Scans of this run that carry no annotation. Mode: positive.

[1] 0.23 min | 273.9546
{84.959 / 17%, 98.974 / 100%, 116.986 / 54%, 134.996 / 23%, 146.996 / 13%, 158.995 / 50%, 161.027 / 14%, 168.002 / 13%, 177.006 / 41%, 219.017 / 15%}

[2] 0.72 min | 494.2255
{70.065 / 9%, 136.076 / 78%, 157.097 / 26%, 163.071 / 13%, 185.092 / 30%, 207.112 / 27%, 208.115 / 9%, 235.109 / 4%, 260.124 / 100%, 261.128 / 15%}

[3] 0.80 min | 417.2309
{119.048 / 10%, 129.101 / 27%, 136.075 / 100%, 137.079 / 11%, 147.044 / 9%, 169.134 / 16%, 181.097 / 13%, 239.150 / 10%, 240.135 / 13%, 286.176 / 11%}

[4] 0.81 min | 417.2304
{91.054 / 8%, 119.049 / 10%, 129.102 / 28%, 136.075 / 100%, 137.077 / 8%, 147.044 / 10%, 169.133 / 18%, 181.097 / 9%, 240.135 / 11%, 286.176 / 10%}

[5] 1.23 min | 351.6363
{86.096 / 15%, 119.049 / 11%, 136.076 / 100%, 137.078 / 10%, 141.066 / 9%, 215.032 / 5%, 216.063 / 5%, 242.044 / 6%, 260.055 / 10%, 325.083 / 12%}

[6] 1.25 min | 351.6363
{86.095 / 11%, 91.055 / 5%, 119.049 / 10%, 120.080 / 6%, 131.082 / 5%, 136.075 / 100%, 137.078 / 6%, 249.161 / 6%, 260.055 / 12%, 325.081 / 9%}

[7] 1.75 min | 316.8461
{84.081 / 34%, 104.054 / 6%, 129.102 / 100%, 130.104 / 8%, 150.059 / 6%, 173.092 / 8%, 183.148 / 7%, 195.114 / 5%, 198.123 / 5%, 216.133 / 12%}

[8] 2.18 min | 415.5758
{72.081 / 5%, 84.081 / 16%, 129.102 / 100%, 130.086 / 6%, 130.105 / 8%, 147.113 / 11%, 216.136 / 15%, 226.157 / 5%, 244.167 / 31%, 315.205 / 11%}

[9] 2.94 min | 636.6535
{157.098 / 12%, 185.093 / 28%, 189.088 / 7%, 217.084 / 33%, 253.121 / 21%, 288.122 / 15%, 312.122 / 6%, 350.174 / 100%, 351.178 / 17%, 421.212 / 15%}

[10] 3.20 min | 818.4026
{169.135 / 23%, 197.130 / 23%, 245.131 / 25%, 249.112 / 25%, 326.175 / 38%, 346.180 / 17%, 475.224 / 17%, 493.234 / 96%, 494.238 / 25%, 818.402 / 100%}

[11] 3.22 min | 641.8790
{129.103 / 3%, 130.051 / 5%, 147.077 / 24%, 173.130 / 14%, 201.125 / 8%, 216.100 / 5%, 216.136 / 4%, 227.105 / 7%, 244.132 / 100%, 245.134 / 13%}

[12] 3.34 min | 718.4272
{147.078 / 14%, 169.135 / 31%, 185.167 / 20%, 197.131 / 19%, 213.161 / 14%, 244.131 / 100%, 354.217 / 15%, 504.252 / 15%, 514.289 / 16%, 524.325 / 22%}

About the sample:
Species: Mus musculus
Mass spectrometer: impact
Preparation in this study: C18 reversed-phase UHPLC, Bruker Maxis Impact QTOF, positive polarity data-dependent MS/MS; 5 µL injection; samples in 96-well plates.
Run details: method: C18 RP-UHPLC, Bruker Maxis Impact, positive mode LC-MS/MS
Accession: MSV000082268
